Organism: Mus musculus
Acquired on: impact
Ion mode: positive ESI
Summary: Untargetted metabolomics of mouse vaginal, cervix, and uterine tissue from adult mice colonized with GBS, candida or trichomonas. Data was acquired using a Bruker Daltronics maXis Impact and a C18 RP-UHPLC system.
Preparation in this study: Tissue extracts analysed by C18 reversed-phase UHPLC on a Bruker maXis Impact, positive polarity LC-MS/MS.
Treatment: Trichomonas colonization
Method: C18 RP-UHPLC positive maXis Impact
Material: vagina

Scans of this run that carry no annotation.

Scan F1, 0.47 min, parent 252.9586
{234.9517[100] 252.9602[34] 216.9409[13] 198.9356[8] 235.9519[7] 232.9290[6] 236.9408[5]}

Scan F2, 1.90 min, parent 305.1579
{305.1572[100] 263.9039[11] 270.9267[6] 290.8979[5] 260.9179[5] 274.9074[5] 251.9161[4]}

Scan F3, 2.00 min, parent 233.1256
{233.1290[100] 216.9406[75] 158.9297[45] 193.9450[42] 84.9578[38] 198.9285[37] 194.9511[27] 212.9195[23] 202.9442[19] 204.9456[18] 142.9820[17] 200.9475[16]}

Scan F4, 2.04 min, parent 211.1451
{142.9844[100] 133.9790[56] 176.9809[39] 84.9596[38] 126.0912[34] 194.9904[22] 124.9742[19] 143.9854[14] 158.9713[14] 194.9095[10] 172.9682[9] 174.9836[9] 102.9714[9] 98.0606[9] 134.9782[8] 184.9746[8] 152.9545[7] 208.9375[7] 186.9651[5]}

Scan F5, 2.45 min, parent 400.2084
{110.0711[100] 223.1587[92] 178.1367[38] 251.1488[34] 133.9693[32] 320.8874[32] 129.1037[31] 232.9309[30] 223.9372[27] 292.9084[27]}

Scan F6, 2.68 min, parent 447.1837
{447.1841[100] 445.1669[18] 262.9193[15] 428.8487[9] 414.8480[6] 374.8287[6] 263.9198[5] 368.8820[5]}

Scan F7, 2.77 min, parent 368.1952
{368.1936[100] 176.1088[11] 283.1397[6] 310.9176[3] 311.8762[2] 247.9308[2] 276.9500[2]}

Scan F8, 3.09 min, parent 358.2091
{358.2112[100] 356.1969[61] 308.9129[10] 269.9174[9] 299.9034[9] 271.1422[6] 327.8814[5] 320.9002[5]}

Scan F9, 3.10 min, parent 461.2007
{461.2002[100] 459.1855[21] 285.1284[2] 446.8644[1] 129.1006[1] 329.8822[1]}

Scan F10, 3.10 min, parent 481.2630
{481.2625[100] 479.2632[20] 479.1461[11] 479.2087[5] 129.1020[4] 265.0594[3] 159.0906[3] 186.1228[3] 247.0465[3] 394.2120[2]}

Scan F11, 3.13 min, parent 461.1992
{461.1996[100] 459.1830[28] 459.1337[2] 350.8661[1] 368.8765[1]}

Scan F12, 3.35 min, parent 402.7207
{402.7217[100] 360.1956[24] 360.6940[13] 133.9696[7] 318.1713[6] 265.1378[6] 326.8559[5]}

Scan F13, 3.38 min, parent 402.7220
{402.7211[100] 360.1982[13] 330.8879[6] 336.8812[6] 115.9602[5] 360.7014[5] 331.8934[5]}

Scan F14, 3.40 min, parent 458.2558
{458.2570[100] 415.7295[7] 359.8688[6] 360.8762[6] 350.8733[5] 368.8736[5] 351.8670[5]}

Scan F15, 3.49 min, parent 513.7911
{513.7909[100] 110.0714[9] 159.0918[6] 322.8829[6] 428.8482[5]}

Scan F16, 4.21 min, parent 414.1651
{370.8839[100] 368.8851[37] 155.0714[36] 388.8911[33] 352.8704[31] 310.9165[30] 328.9271[17] 386.8986[16] 334.8630[15] 292.9056[13] 371.8817[12] 265.0622[12] 111.0432[10] 372.8793[10] 350.8718[9] 332.8637[8] 369.8768[7] 279.0734[7] 247.0510[7] 141.0571[6] 215.0228[6] 274.8987[6]}

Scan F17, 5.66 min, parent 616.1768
{616.1776[100] 557.1645[33] 558.1664[12] 614.1810[8] 540.0072[4] 555.1665[2] 498.1467[2] 477.9884[1] 559.1717[1]}

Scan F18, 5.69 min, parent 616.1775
{616.1771[100] 557.1642[30] 558.1680[12] 614.1822[8] 555.1702[3] 559.1689[2] 498.1506[2]}

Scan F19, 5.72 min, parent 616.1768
{616.1774[100] 557.1641[27] 558.1667[10] 614.1810[7] 555.1686[2] 559.1691[2]}

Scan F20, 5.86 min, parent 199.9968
{176.9803[100] 158.9714[43] 194.9916[30] 174.9765[27] 140.9590[18] 156.9645[13] 192.9843[6] 168.9650[5] 199.9989[4] 122.9472[4]}

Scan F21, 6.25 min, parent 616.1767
{616.1782[100] 557.1628[26] 558.1682[13] 614.1729[9] 540.0013[7] 572.1575[5] 255.2307[5] 558.0211[4] 475.9944[3] 559.1567[3] 555.1663[3] 448.1955[3] 393.9759[2] 573.1590[2]}

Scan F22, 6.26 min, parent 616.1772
{616.1757[100] 557.1680[26] 558.1676[10] 540.0006[9] 614.1824[9] 255.2310[7] 477.9898[5] 393.9609[4] 475.9950[4] 572.1503[4] 558.0167[3] 555.1650[3] 455.9865[2] 448.2094[2]}

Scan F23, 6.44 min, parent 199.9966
{176.9809[100] 174.9745[34] 194.9910[30] 158.9696[25] 156.9671[9] 140.9585[8] 192.9830[5] 138.9472[5]}

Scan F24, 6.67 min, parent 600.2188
{283.2643[100] 476.2366[47] 494.2466[20] 284.2662[18] 477.2387[17] 504.2935[16] 331.2199[12] 600.2162[12] 396.2769[9] 313.2086[8] 145.1029[5] 505.2962[5] 495.2607[5] 478.2357[5] 428.3504[4]}

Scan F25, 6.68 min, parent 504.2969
{283.2634[100] 504.2972[29] 284.2675[24] 102.0904[11] 293.1281[9] 380.3143[8] 275.1203[7]}

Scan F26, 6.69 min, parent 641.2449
{283.2637[100] 476.2356[58] 600.2195[30] 284.2661[24] 494.2474[21] 477.2406[14] 331.2162[14] 618.2346[11] 396.2815[11] 601.2198[7] 495.2468[7] 478.2384[4] 313.2062[4]}

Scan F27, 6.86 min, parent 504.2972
{283.2639[100] 504.2965[24] 284.2668[21] 102.0905[9] 380.3160[7]}

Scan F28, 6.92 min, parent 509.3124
{509.3152[100] 507.2986[29] 283.2662[9] 506.2897[8] 285.2717[5] 134.0605[5]}

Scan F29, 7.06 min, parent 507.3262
{507.3275[100] 283.2620[4] 299.9070[4]}

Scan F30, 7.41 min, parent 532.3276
{311.2944[100] 532.3270[41] 312.2979[26] 102.0909[13] 408.3448[6] 331.2153[5]}

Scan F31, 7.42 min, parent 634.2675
{311.2950[100] 634.2667[42] 510.2851[40] 312.2980[21] 368.3522[17] 204.0304[12] 511.2886[11] 369.3553[6] 142.9386[5] 512.2798[4]}

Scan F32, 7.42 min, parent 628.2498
{311.2952[100] 504.2677[43] 312.2999[27] 532.3281[25] 628.2444[17] 505.2732[16] 522.2783[12] 341.2371[12] 424.3103[11] 359.2482[10] 533.3298[9] 523.2892[8] 625.0341[6] 360.2462[5] 323.2168[4]}

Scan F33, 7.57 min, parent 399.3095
{399.3099[100] 217.1015[1] 265.2766[1]}

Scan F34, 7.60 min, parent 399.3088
{399.3092[100] 311.2941[5] 175.0148[5] 216.9815[4] 231.0781[4] 264.2674[4] 180.9564[3]}

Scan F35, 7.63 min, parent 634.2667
{311.2944[100] 634.2690[40] 510.2805[40] 312.2967[21] 511.2936[18] 368.3533[17] 204.0303[11] 184.0739[10] 369.3562[8] 490.7913[5]}

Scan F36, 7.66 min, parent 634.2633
{311.2954[100] 634.2704[39] 510.2859[37] 312.2957[27] 368.3524[26] 204.0323[19] 511.2849[16] 512.2841[6] 142.9379[4] 494.8232[4]}

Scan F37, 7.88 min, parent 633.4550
{633.4552[100] 311.2939[13] 510.2846[8] 368.3449[6] 629.1797[4] 184.0758[4]}

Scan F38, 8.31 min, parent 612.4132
{612.4185[100] 611.4163[5] 612.8450[4]}

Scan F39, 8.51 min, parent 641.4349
{641.4316[100] 639.3896[9] 322.8729[5]}

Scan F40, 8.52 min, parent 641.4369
{641.4332[100] 639.3889[6] 390.8594[4] 322.8696[3]}

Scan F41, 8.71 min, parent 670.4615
{670.4571[100] 226.9482[4]}

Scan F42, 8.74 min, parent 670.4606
{670.4579[100] 184.0726[3]}

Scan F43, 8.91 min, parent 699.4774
{184.0741[100] 699.4783[29] 311.2957[17] 226.9529[5] 124.9997[4] 696.6511[4]}

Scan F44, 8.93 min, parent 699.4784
{184.0735[100] 699.4769[49] 311.2965[17] 312.2994[6] 696.6447[6] 226.9510[5] 697.6536[4]}

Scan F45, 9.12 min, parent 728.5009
{728.4995[100] 184.0727[40] 725.8378[39] 668.5014[28] 725.4948[26] 542.4934[24] 666.4832[23] 726.1624[21] 146.9815[20] 362.2769[17] 725.5505[14] 361.2774[14] 585.5273[14] 544.5046[12] 543.4928[11] 669.4996[11] 726.5067[9] 586.5295[9] 726.5585[8] 726.8345[7] 667.4924[6] 280.2740[5]}

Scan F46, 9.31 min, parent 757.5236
{757.5183[100] 184.0735[43] 146.9814[16] 754.5384[14] 695.4604[10] 549.4857[8] 226.9510[7] 755.5307[7] 571.4740[7] 575.5078[4] 86.0975[4] 697.4795[4]}

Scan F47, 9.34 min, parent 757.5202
{757.5201[100] 184.0733[32] 146.9808[12] 754.5366[9] 755.5448[5] 695.4692[5] 571.4745[4] 549.4917[4] 226.9514[4] 696.4669[3] 572.4724[3] 613.5389[2] 717.4769[2] 550.4876[2]}

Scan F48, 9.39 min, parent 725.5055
{725.5028[100] 146.9821[50] 339.2900[34] 361.2750[25] 542.4948[24] 337.2701[21] 666.4877[20] 585.5167[18] 545.4529[17] 669.4495[17] 523.4711[17] 279.2677[14] 135.1174[14] 338.2773[12] 543.4966[12] 544.5070[11] 679.4766[11] 586.5281[10] 668.4943[10] 388.2667[10] 164.0105[10] 723.5117[9]}

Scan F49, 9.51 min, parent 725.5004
{725.4995[100] 363.2867[33] 339.2876[27] 337.2739[23] 146.9803[21] 184.0721[19] 585.5243[14] 545.4500[14] 340.2921[13] 668.4996[13] 542.4826[12] 361.2727[11] 388.2520[11] 544.5043[10] 722.5081[9] 523.4666[9] 669.4550[9] 320.8640[8] 364.2625[8] 545.5001[8] 362.2827[8] 546.4543[8]}

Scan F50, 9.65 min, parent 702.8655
{184.0726[100] 226.9526[82] 158.9641[14] 362.9272[14] 700.6313[8] 337.2731[8] 185.0769[6] 90.9769[5] 227.9600[4] 430.9135[4] 561.5162[4]}

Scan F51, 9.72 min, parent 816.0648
{816.0640[100] 184.0735[65] 812.5196[41] 813.5238[39] 814.5320[18] 226.9509[9] 207.9972[8] 675.5308[5] 120.9674[5] 528.2452[5] 164.0065[5] 185.0773[4] 673.5112[4] 773.5050[3] 158.9644[3] 745.4619[3] 676.5370[3]}

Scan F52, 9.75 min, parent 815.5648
{815.5648[100] 184.0735[30] 812.5202[27] 813.5217[17] 675.5377[4] 164.0092[3] 207.9989[3] 120.9661[3] 774.5067[3] 812.4446[3] 773.5147[2] 628.5323[1] 755.5040[1]}

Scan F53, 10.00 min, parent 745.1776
{745.1827[100] 603.5362[50] 604.5422[26] 226.9517[13] 265.9610[12] 164.0082[10] 741.8337[8] 265.2541[7] 184.0731[7] 129.9888[6] 266.2558[5] 200.9540[5] 247.2420[4] 97.1008[4] 339.3023[4] 601.5176[4] 320.8629[4] 158.9643[4]}

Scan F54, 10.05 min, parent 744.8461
{744.8466[100] 603.5369[51] 226.9498[23] 604.5364[20] 265.9615[15] 184.0734[11] 308.2969[8] 120.9654[8] 742.5179[7] 605.5438[7] 525.3567[7] 164.0035[7] 158.9657[6] 698.4853[5] 496.3363[5] 741.8344[5] 578.5266[5] 265.2544[4] 90.9755[4]}

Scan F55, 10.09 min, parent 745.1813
{745.1837[100] 603.5366[37] 265.9634[16] 226.9543[14] 604.5369[8] 605.5416[6] 158.9637[6] 129.9877[5] 164.0077[5] 308.2951[3] 120.9647[3]}

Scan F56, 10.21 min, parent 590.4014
{590.4005[100] 587.5457[8] 252.8747[7] 320.8610[5] 226.9505[5] 588.5516[4] 184.8899[3] 90.9764[2] 158.9648[2] 588.7294[2] 362.8565[2]}

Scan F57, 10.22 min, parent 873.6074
{873.6069[100] 226.9516[17] 362.9276[5] 430.9113[4] 265.9635[3] 158.9655[3] 806.5605[2] 352.8258[2] 556.7996[2]}

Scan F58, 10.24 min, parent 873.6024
{873.6031[100] 226.9507[17] 362.9258[5] 265.9653[5] 158.9647[3] 294.9365[2] 806.5552[2] 430.9084[2] 780.5529[2] 401.9367[2] 157.1228[2]}

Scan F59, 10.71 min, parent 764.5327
{764.5285[100] 226.9525[46] 158.9628[20] 90.9768[9] 184.0741[8] 218.9198[8] 216.9211[6] 354.8979[6] 420.8820[3]}

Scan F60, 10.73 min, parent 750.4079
{709.3811[100] 711.3820[50] 710.3845[49] 712.3845[18]}

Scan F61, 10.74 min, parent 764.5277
{764.5309[100] 226.9529[35] 218.9208[9] 158.9639[8] 216.9238[8] 164.0062[6] 184.0737[5] 90.9759[5] 265.9645[4] 362.9242[3] 723.4921[3] 354.8897[3]}

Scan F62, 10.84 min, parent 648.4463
{648.4459[100] 226.9513[34] 158.9634[20] 441.2873[11] 347.1794[11] 90.9754[10] 629.4351[10] 628.7583[10] 629.0982[7] 243.9411[7] 129.9878[6] 107.9647[5] 420.8558[5]}

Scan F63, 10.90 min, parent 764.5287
{764.5286[100] 226.9521[23] 158.9650[8] 362.9298[3] 216.9240[3] 265.9678[3] 218.9252[3] 164.0070[3] 184.0741[2] 90.9765[2] 352.8968[2]}
